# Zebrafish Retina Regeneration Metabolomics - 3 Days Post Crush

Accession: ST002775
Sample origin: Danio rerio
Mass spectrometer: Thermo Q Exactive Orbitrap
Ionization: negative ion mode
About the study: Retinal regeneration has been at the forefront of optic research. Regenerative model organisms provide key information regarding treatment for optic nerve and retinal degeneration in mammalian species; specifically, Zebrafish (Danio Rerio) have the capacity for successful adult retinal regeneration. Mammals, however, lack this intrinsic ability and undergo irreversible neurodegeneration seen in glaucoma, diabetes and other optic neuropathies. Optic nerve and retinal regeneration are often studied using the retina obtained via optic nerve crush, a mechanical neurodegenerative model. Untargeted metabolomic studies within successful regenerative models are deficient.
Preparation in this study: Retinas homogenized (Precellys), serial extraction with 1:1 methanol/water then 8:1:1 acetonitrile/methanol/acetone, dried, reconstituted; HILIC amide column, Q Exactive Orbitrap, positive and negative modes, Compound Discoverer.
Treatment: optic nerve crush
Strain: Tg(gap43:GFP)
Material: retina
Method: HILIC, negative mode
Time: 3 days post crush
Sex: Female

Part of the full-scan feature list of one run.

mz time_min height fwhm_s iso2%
201.020 9.31 1.2e5 19 -
270.004 9.33 4.9e5 111 -
236.053 9.36 1.8e5 36 -
135.029 9.38 7.0e5 10 -
656.211 9.38 3.4e5 5 -
236.871 9.38 1.3e5 109 -
242.873 9.40 1.2e5 121 -
101.023 9.43 3.1e5 8 -
136.107 9.50 7.2e5 13 -
140.011 9.52 2.1e6 50 -
137.035 9.52 1.2e5 139 -
338.989 9.54 1.8e5 77 -
154.058 9.57 1.2e5 22 -
101.060 9.59 1.2e6 32 -
135.029 9.61 8.1e5 17 -
84.008 9.61 5.1e5 155 -
240.970 9.61 1.3e5 84 -
91.029 9.62 2.9e5 22 -
273.892 9.62 2.7e5 178 -
136.107 9.64 6.6e5 9 -
255.881 9.66 1.1e5 103 -
99.925 9.66 1.1e5 42 -
155.059 9.68 2.1e5 72 -
135.029 9.73 8.0e5 4 -
136.107 9.73 6.4e5 16 -
737.238 9.75 1.2e5 13 -
328.028 9.76 5.0e5 59 8
271.002 9.76 2.4e5 119 -
222.015 9.76 1.7e5 62 -
135.029 9.80 8.1e5 43 -
101.023 9.85 3.2e5 7 -
262.990 9.85 1.8e5 106 -
257.975 9.94 5.3e5 121 -
105.018 9.94 2.0e5 103 -
235.954 9.96 7.1e5 127 -
818.265 9.96 1.2e5 8 -
101.023 9.97 3.0e5 13 -
220.996 10.03 1.8e5 82 -
108.019 10.11 1.2e5 233 -
158.938 10.13 1.9e6 58 -
101.060 10.13 1.2e6 9 -
91.029 10.15 3.2e5 36 -
136.107 10.17 6.2e5 8 -
254.959 10.18 1.0e5 71 -
156.998 10.22 1.1e5 5 -
136.107 10.23 6.0e5 5 -
312.052 10.25 1.5e5 82 -
101.060 10.30 1.2e6 9 -
156.998 10.30 1.3e5 6 -
136.107 10.32 6.1e5 4 -
236.977 10.36 2.3e5 176 -
141.013 10.36 1.2e5 21 -
91.029 10.37 3.1e5 9 -
101.023 10.39 3.1e5 18 -
107.024 10.41 2.9e5 238 -
101.060 10.43 1.2e6 12 -
218.006 10.44 4.9e5 89 -
232.976 10.44 1.6e5 108 -
156.998 10.44 1.3e5 8 -
313.932 10.50 3.3e5 117 -
156.998 10.51 1.3e5 7 -
91.029 10.53 3.2e5 14 -
154.060 10.57 1.6e5 6 -
195.051 10.58 3.4e5 98 -
129.055 10.60 3.9e5 79 -
101.023 10.62 3.0e5 12 -
136.107 10.64 6.2e5 23 -
202.987 10.64 3.6e5 88 -
83.024 10.64 1.5e5 193 -
127.000 10.65 7.3e5 228 -
136.051 10.65 1.8e5 237 -
156.998 10.69 1.3e5 13 -
299.007 10.72 4.4e5 80 -
236.065 10.72 4.2e5 122 -
221.958 10.72 1.1e5 110 -
135.029 10.78 3.5e5 21 -
219.007 10.78 1.1e5 83 -
168.043 10.81 1.5e5 64 -
130.040 10.81 1.3e5 246 -
109.040 10.83 3.7e5 247 -
122.035 10.83 2.0e5 222 -
118.040 10.83 1.9e5 286 -
335.952 10.83 1.5e5 110 -
316.979 10.83 1.2e5 107 -
374.993 10.86 1.4e5 73 -
156.998 10.90 1.2e5 8 -
317.977 10.92 2.4e5 101 -
381.010 10.92 1.3e5 68 -
101.060 10.93 1.2e6 8 -
136.107 10.93 5.8e5 7 -
145.050 10.97 6.1e5 37 -
91.029 10.97 3.2e5 39 -
121.040 10.97 3.2e5 196 -
223.020 10.97 3.1e5 115 -
101.023 10.97 3.0e5 16 -
242.080 10.97 2.7e5 69 -
104.024 10.97 2.6e5 83 -
119.024 10.97 1.2e5 193 -
158.938 10.99 1.9e6 28 -
146.965 11.00 1.1e6 41 -
97.040 11.02 5.3e5 219 -
68.013 11.04 1.3e5 184 -
156.998 11.09 1.4e5 9 -
101.060 11.12 1.4e6 10 -
97.040 11.14 4.5e5 24 -
288.910 11.14 1.9e5 131 -
136.107 11.16 5.0e5 5 -
286.913 11.16 4.7e5 129 -
158.938 11.18 2.3e6 10 -
99.925 11.18 1.2e5 60 -
529.464 11.21 3.8e5 9 8
101.023 11.21 2.5e5 12 -
236.953 11.23 3.3e5 70 -
99.925 11.23 1.4e5 7 -
156.998 11.25 1.7e5 9 -
271.941 11.26 3.5e5 119 -
101.060 11.28 1.5e6 10 -
136.107 11.30 4.9e5 20 -
350.861 11.32 3.9e5 30 -
272.884 11.33 1.6e6 37 -
289.897 11.35 2.3e5 61 -
351.861 11.37 1.0e5 34 -
352.858 11.44 1.1e5 31 -
196.910 11.46 1.1e5 39 -
192.911 11.47 3.5e5 40 -
273.884 11.47 3.2e5 37 -
368.872 11.47 1.6e5 36 -
196.904 11.47 1.5e5 25 -
274.880 11.47 1.5e5 44 -
270.889 11.47 1.0e5 32 -
101.060 11.49 1.7e6 12 -
290.894 11.49 2.8e5 40 -
196.902 11.49 1.9e5 35 -
370.869 11.51 7.3e5 31 -
129.091 11.51 3.9e5 349 -
374.895 11.51 3.3e5 53 -
372.866 11.51 1.3e5 27 -
435.862 11.53 1.1e5 36 -
238.836 11.54 1.5e5 24 -
101.060 11.58 1.7e6 5 -
371.869 11.58 1.9e5 32 -
143.107 11.60 1.9e6 130 -
370.924 11.60 2.2e5 41 -
572.807 11.60 1.1e5 27 -
334.939 11.61 1.7e5 40 -
292.892 11.63 1.8e6 44 -
311.902 11.65 8.4e5 44 12
294.889 11.65 2.5e5 37 -
512.839 11.65 2.1e5 30 -
101.060 11.67 1.8e6 13 -
129.091 11.67 4.3e5 15 -
434.862 11.67 4.3e5 41 -
293.892 11.67 3.7e5 45 13
294.943 11.67 1.2e5 36 -
392.906 11.68 2.5e5 57 -
134.894 11.72 6.1e5 12 -
294.832 11.72 1.7e5 26 -
233.924 11.75 7.5e5 60 -
234.922 11.75 5.0e5 53 -
136.990 11.75 3.7e5 30 -
174.954 11.75 1.7e5 40 -
196.994 11.75 1.4e5 58 -
118.926 11.77 2.2e6 49 -
143.107 11.77 1.9e6 30 -
156.998 11.77 4.1e5 43 -
256.961 11.77 3.9e5 40 -
101.023 11.77 2.9e5 37 -
144.045 11.77 2.5e5 31 -
293.946 11.77 1.8e5 43 -
156.944 11.79 2.0e6 8 -
292.946 11.79 1.1e6 50 -
134.894 11.81 7.8e5 8 -
314.928 11.81 5.1e5 63 -
254.961 11.81 2.2e5 89 -
136.990 11.82 3.4e5 5 -
166.014 11.82 1.2e5 8 -
101.060 11.88 1.5e6 161 -
133.076 11.88 3.4e5 18 -
166.014 11.91 1.5e5 6 -
158.935 11.93 3.3e5 28 -
158.942 11.98 3.0e5 73 -
379.253 12.01 2.4e5 63 -
99.925 12.03 8.0e5 34 -
166.014 12.03 1.2e5 7 -
194.906 12.10 1.1e6 39 -
198.931 12.17 2.0e5 99 -
207.051 12.17 1.6e5 69 -
191.107 12.19 2.6e5 111 -
134.894 12.21 6.1e5 6 -
101.023 12.21 3.1e5 17 -
183.934 12.22 5.6e5 16 -
118.926 12.28 1.9e6 26 -
99.925 12.28 7.3e5 7 -
316.780 12.28 1.1e5 93 -
99.925 12.36 7.4e5 4 -
129.018 12.36 2.1e5 8 -
202.906 12.36 1.2e5 47 -
129.055 12.38 5.3e5 51 -
132.923 12.38 3.9e5 45 -
338.762 12.38 1.1e5 101 -
129.018 12.49 2.0e5 6 -
223.927 12.57 1.7e5 58 -
97.971 12.61 1.8e5 76 -
134.894 12.64 1.2e6 23 -
99.925 12.64 8.2e5 30 -
132.923 12.64 4.0e5 14 -
202.906 12.64 1.1e5 10 -
101.023 12.66 3.5e5 109 -
84.008 12.68 1.7e6 40 -
116.931 12.71 1.5e5 8 -
132.923 12.75 4.2e5 6 -
202.906 12.76 1.1e5 4 -
116.931 12.80 1.3e5 6 -
134.894 12.82 1.0e6 6 -
129.018 12.82 2.2e5 64 -
172.025 12.82 1.2e5 99 -
211.000 12.82 1.1e5 93 -
243.010 12.89 2.1e5 82 -
99.925 13.01 7.3e5 6 -
84.008 13.08 1.8e6 34 -
80.916 13.08 3.3e5 137 -
99.925 13.13 7.1e5 9 -
130.956 13.25 6.2e5 40 -
158.942 13.27 3.0e5 49 -
132.923 13.29 4.7e5 37 -
99.925 13.39 7.2e5 6 -
136.891 13.43 6.6e5 6 -
130.956 13.46 6.8e5 20 -
132.923 13.50 4.5e5 10 -
84.008 13.55 1.8e6 10 -
136.891 13.55 8.0e5 20 -
99.925 13.55 7.2e5 13 -
129.055 13.71 5.3e5 84 -
99.925 13.76 7.1e5 16 -
134.046 13.79 4.1e5 16 -
130.956 13.86 6.6e5 16 -
134.046 13.92 4.1e5 8 -
129.055 13.97 5.2e5 68 -
99.925 13.99 6.4e5 6 -
136.891 14.00 6.5e5 15 -
134.046 14.02 4.8e5 5 -
134.046 14.11 5.1e5 5 -
99.925 14.13 6.3e5 4 -
99.925 14.25 6.6e5 7 -
101.023 14.25 3.2e5 7 -
136.891 14.27 7.5e5 4 -
130.956 14.27 6.8e5 21 -
84.008 14.28 2.0e6 66 -
158.942 14.39 2.4e5 21 -
99.925 14.41 6.9e5 10 -
134.046 14.42 7.2e5 19 -
99.925 14.54 6.7e5 15 -
134.046 14.54 6.3e5 9 -
132.923 14.56 5.6e5 24 -
132.923 14.65 5.0e5 14 -
130.956 14.84 7.0e5 32 -
99.925 14.84 6.9e5 10 -
134.046 14.86 6.7e5 22 -
84.008 14.89 1.9e6 17 -
132.923 14.91 5.8e5 7 -
132.922 14.95 5.2e5 4 -
